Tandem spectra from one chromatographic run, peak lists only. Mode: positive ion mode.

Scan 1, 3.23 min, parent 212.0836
[[212.083 1000] / [205.017 141] / [187.006 70] / [203.074 54] / [149.061 51] / [155.058 40] / [207.028 38] / [124.071 36] / [138.091 31] / [168.944 31] / [155.080 30] / [200.995 30] / [173.100 28] / [189.038 28] / [191.106 27] / [204.093 26] / [180.108 24]]

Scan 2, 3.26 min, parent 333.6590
[[257.130 1000] / [303.137 963] / [301.120 364] / [149.058 201] / [283.104 170] / [190.953 160] / [184.108 148] / [258.132 146] / [241.097 141] / [227.085 136] / [314.268 134] / [230.143 129] / [302.120 126] / [304.130 126] / [296.260 117] / [322.148 117] / [259.147 104] / [213.966 95] / [284.111 95] / [173.129 92] / [189.102 90] / [226.072 90] / [243.117 87] / [255.112 87] / [285.115 85] / [240.083 83] / [212.077 80] / [216.105 78] / [297.259 78] / [320.077 78] / [324.151 78] / [323.140 75] / [172.990 73] / [201.110 73] / [222.084 73] / [270.157 73]]

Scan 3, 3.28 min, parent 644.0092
[[644.016 1000] / [555.068 127] / [483.590 98] / [159.114 88] / [319.141 86] / [641.001 86] / [640.936 78] / [641.317 78] / [147.040 76] / [474.176 76] / [518.920 76] / [217.094 74] / [494.096 74] / [282.189 71] / [472.902 71] / [622.086 71] / [639.779 71] / [169.132 69] / [264.078 69] / [289.101 69] / [410.160 69] / [557.180 69] / [618.698 69] / [411.150 66] / [442.785 66] / [482.195 66] / [492.125 66] / [563.403 66] / [605.237 66] / [265.157 64] / [272.129 64] / [81.070 61] / [205.095 61] / [342.105 61] / [480.945 61] / [488.369 61]]

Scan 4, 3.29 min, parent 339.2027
[[337.103 1000] / [339.208 454] / [124.074 295] / [217.073 214] / [337.065 170] / [285.966 139] / [225.139 120] / [226.113 103] / [238.143 100] / [168.092 97] / [305.143 95] / [209.955 89] / [117.999 86] / [324.115 86] / [212.085 81] / [257.134 81] / [267.162 81] / [273.154 81] / [295.092 81] / [330.697 81] / [299.177 78] / [303.118 78] / [330.653 78] / [132.966 75] / [270.141 75] / [314.967 75] / [167.067 72] / [188.919 72] / [110.060 70] / [164.070 70] / [289.085 70] / [299.002 70] / [126.092 67] / [261.037 67] / [283.111 67]]

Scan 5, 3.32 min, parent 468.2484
[[468.248 1000] / [344.170 941] / [345.175 450] / [285.157 428] / [211.125 248] / [225.137 248] / [343.167 189] / [271.142 168] / [323.234 143] / [286.164 134] / [212.135 109] / [465.203 106] / [137.058 102] / [273.170 102] / [435.160 102] / [408.045 99] / [267.172 96] / [149.057 93] / [293.126 93] / [428.055 93] / [466.299 93] / [239.148 90] / [410.469 90] / [442.735 90] / [207.101 87] / [213.129 87] / [272.143 87] / [356.115 87] / [271.100 84] / [263.142 81] / [301.101 81] / [428.270 81] / [121.092 78] / [166.080 78] / [270.130 78] / [283.153 78]]

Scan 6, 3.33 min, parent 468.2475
[[468.248 1000] / [344.171 765] / [211.127 260] / [285.160 177] / [343.164 166] / [270.138 145] / [345.171 142] / [271.146 117] / [286.167 71] / [309.052 69] / [438.388 65] / [197.104 64] / [422.042 64] / [84.062 60] / [381.086 60] / [334.222 58] / [185.099 55] / [183.113 53] / [408.149 53] / [183.070 51] / [354.128 51] / [156.055 50] / [180.112 50] / [384.221 50] / [392.173 50] / [443.163 50] / [166.999 48] / [269.123 48] / [306.154 48] / [233.134 46] / [253.075 46] / [449.162 46] / [322.946 44] / [194.094 42] / [338.221 42] / [385.906 42]]

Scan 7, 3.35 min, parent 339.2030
[[337.106 1000] / [339.203 451] / [126.089 107] / [125.085 82] / [305.145 82] / [172.942 67] / [95.865 66] / [190.954 56] / [193.037 54] / [330.701 50] / [140.066 48] / [124.074 46] / [209.965 46] / [287.123 46] / [177.005 45] / [297.152 45] / [166.081 43] / [254.071 43] / [306.146 43] / [167.107 42] / [181.110 42] / [182.049 40] / [191.068 40] / [193.967 40] / [306.374 40] / [313.193 40] / [330.199 40] / [136.074 38] / [241.038 38] / [274.938 38] / [145.067 35] / [245.132 35]]

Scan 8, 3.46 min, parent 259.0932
[[259.095 1000] / [191.106 119] / [242.053 112] / [213.981 73] / [216.046 73] / [223.170 66] / [107.048 62] / [172.944 55] / [194.021 55] / [176.977 53] / [197.102 50] / [220.036 46] / [232.991 46] / [239.053 43] / [231.088 41] / [234.995 41]]

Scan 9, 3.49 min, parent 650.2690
[[570.311 1000] / [650.268 612] / [590.254 235] / [510.287 229] / [430.330 208] / [571.318 182] / [463.250 139] / [365.286 133] / [572.318 133] / [337.097 131] / [412.323 124] / [492.278 116] / [552.296 110] / [508.274 104] / [472.333 96] / [394.305 92] / [413.327 90] / [358.739 86] / [145.100 80] / [591.258 78] / [648.330 78] / [323.146 76] / [147.088 75] / [354.177 75] / [117.063 73] / [647.329 73] / [255.227 71] / [538.004 69] / [620.260 69] / [388.181 67] / [413.149 65] / [467.887 65] / [566.201 63] / [570.231 63] / [364.975 61] / [464.255 61]]

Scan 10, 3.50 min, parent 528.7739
[[528.773 1000] / [412.320 128] / [355.180 90] / [282.943 72] / [457.702 72] / [429.524 70] / [161.127 69] / [400.202 67] / [515.712 67] / [526.980 67] / [353.176 63] / [141.070 61] / [188.067 61] / [275.101 61] / [428.462 61] / [453.524 61] / [268.197 59] / [97.067 57] / [119.050 57] / [286.226 57] / [89.060 55] / [150.054 55] / [241.078 55] / [295.103 55] / [362.414 55] / [136.077 53] / [496.275 53] / [137.062 51] / [303.216 51] / [144.134 50] / [200.077 50] / [283.116 50] / [343.111 50] / [420.228 50] / [481.060 50] / [179.095 48]]

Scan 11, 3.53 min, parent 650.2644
[[570.310 1000] / [590.248 392] / [510.282 361] / [571.314 351] / [412.319 268] / [337.106 255] / [353.189 186] / [511.292 167] / [394.316 152] / [273.217 150] / [255.212 139] / [348.910 131] / [463.253 126] / [464.255 126] / [570.229 121] / [632.266 121] / [376.308 111] / [592.247 111] / [329.112 106] / [430.335 101] / [475.276 101] / [338.111 95] / [552.296 95] / [413.320 93] / [581.860 93] / [254.155 90] / [422.011 88] / [573.304 88] / [583.340 88] / [349.158 85] / [399.977 85] / [403.192 82] / [480.219 82] / [492.276 82] / [591.258 82] / [350.117 80]]

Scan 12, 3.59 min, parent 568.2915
[[568.296 1000] / [508.275 621] / [510.291 455] / [410.311 392] / [167.107 223] / [392.299 213] / [121.062 199] / [551.278 179] / [565.383 176] / [363.271 173] / [481.136 166] / [509.281 143] / [550.280 130] / [509.243 123] / [525.025 123] / [178.108 120] / [240.097 120] / [355.107 116] / [445.995 116] / [488.056 116] / [357.131 113] / [462.222 113] / [147.121 110] / [448.443 110] / [357.062 106] / [415.339 106] / [566.293 106] / [230.126 103] / [411.021 103] / [200.130 100] / [448.110 100] / [468.054 100] / [469.761 100] / [206.921 96] / [461.236 93] / [156.107 90]]

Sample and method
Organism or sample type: Homo sapiens
Instrument: impact
Study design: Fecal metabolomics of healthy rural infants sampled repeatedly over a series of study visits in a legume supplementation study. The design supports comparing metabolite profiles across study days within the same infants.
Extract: ethanol-water (9:1)
Time: day 6
Clinical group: healthy
Material: feces
Method: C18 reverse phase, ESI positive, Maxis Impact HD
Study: Malawi Legume Study
MassIVE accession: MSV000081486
